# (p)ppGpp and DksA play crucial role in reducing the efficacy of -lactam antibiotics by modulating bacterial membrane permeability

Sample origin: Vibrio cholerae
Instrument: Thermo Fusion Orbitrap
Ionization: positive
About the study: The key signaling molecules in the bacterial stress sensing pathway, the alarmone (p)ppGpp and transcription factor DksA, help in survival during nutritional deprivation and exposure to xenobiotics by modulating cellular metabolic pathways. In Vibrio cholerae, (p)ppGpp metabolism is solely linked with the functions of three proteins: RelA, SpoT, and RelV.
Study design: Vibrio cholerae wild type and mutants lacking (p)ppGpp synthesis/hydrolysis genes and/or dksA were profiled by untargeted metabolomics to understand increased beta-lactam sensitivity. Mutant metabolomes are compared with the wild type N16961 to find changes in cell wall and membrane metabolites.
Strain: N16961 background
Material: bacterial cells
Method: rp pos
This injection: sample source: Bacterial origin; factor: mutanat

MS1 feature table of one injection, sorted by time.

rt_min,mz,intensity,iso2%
13.40,143.0816,3.6e3,-
13.40,273.2061,3.5e3,-
13.40,251.2370,3.4e3,-
13.40,161.1325,3.1e3,-
13.43,374.1030,5.5e3,-
13.43,100.1122,5.2e3,-
13.43,72.0810,4.1e3,-
13.43,292.2200,4.1e3,-
13.43,223.1599,3.3e3,-
13.46,88.0395,3.3e3,-
13.49,165.0910,2.7e4,-
13.49,115.0390,6.6e3,-
13.49,100.0758,4.8e3,-
13.49,289.2374,4.6e3,-
13.49,175.1112,3.2e3,-
13.52,167.1066,9.0e3,-
13.52,134.9870,4.1e3,-
13.52,316.1333,4.0e3,-
13.52,177.0071,3.9e3,-
13.52,313.1988,3.7e3,-
13.52,175.0359,3.5e3,-
13.52,175.1482,3.1e3,-
13.52,138.0550,2.9e3,-
13.55,104.0707,4.8e3,-
13.55,227.1643,4.6e3,-
13.55,220.1777,3.1e3,-
13.55,88.9527,3.0e3,-
13.58,165.0910,2.6e4,-
13.58,139.1393,4.1e3,-
13.58,189.1639,3.8e3,-
13.58,375.1016,3.6e3,-
13.61,148.9758,2.4e4,-
13.61,162.9914,2.3e4,-
13.61,137.0296,4.6e3,-
13.61,211.1329,4.0e3,-
13.61,86.9928,3.9e3,-
13.61,113.0234,3.6e3,-
13.61,175.9852,3.2e3,-
13.64,226.0976,3.4e3,-
13.64,104.0788,3.4e3,-
13.64,195.1012,3.3e3,-
13.64,245.9490,2.8e3,-
13.67,201.1122,4.4e3,-
13.67,257.2112,3.1e3,-
13.70,299.1985,3.8e3,-
13.70,112.0839,3.0e3,-
13.73,223.1604,4.3e3,-
13.73,81.0530,3.0e3,-
13.73,221.1173,2.8e3,-
13.76,265.2164,4.2e3,-
13.79,194.1621,4.2e3,-
13.79,235.1904,3.6e3,-
13.79,143.0816,3.4e3,-
13.79,166.9851,2.5e3,-
13.82,374.1031,5.0e3,-
13.85,218.2196,3.8e3,-
13.88,197.1173,2.8e3,-
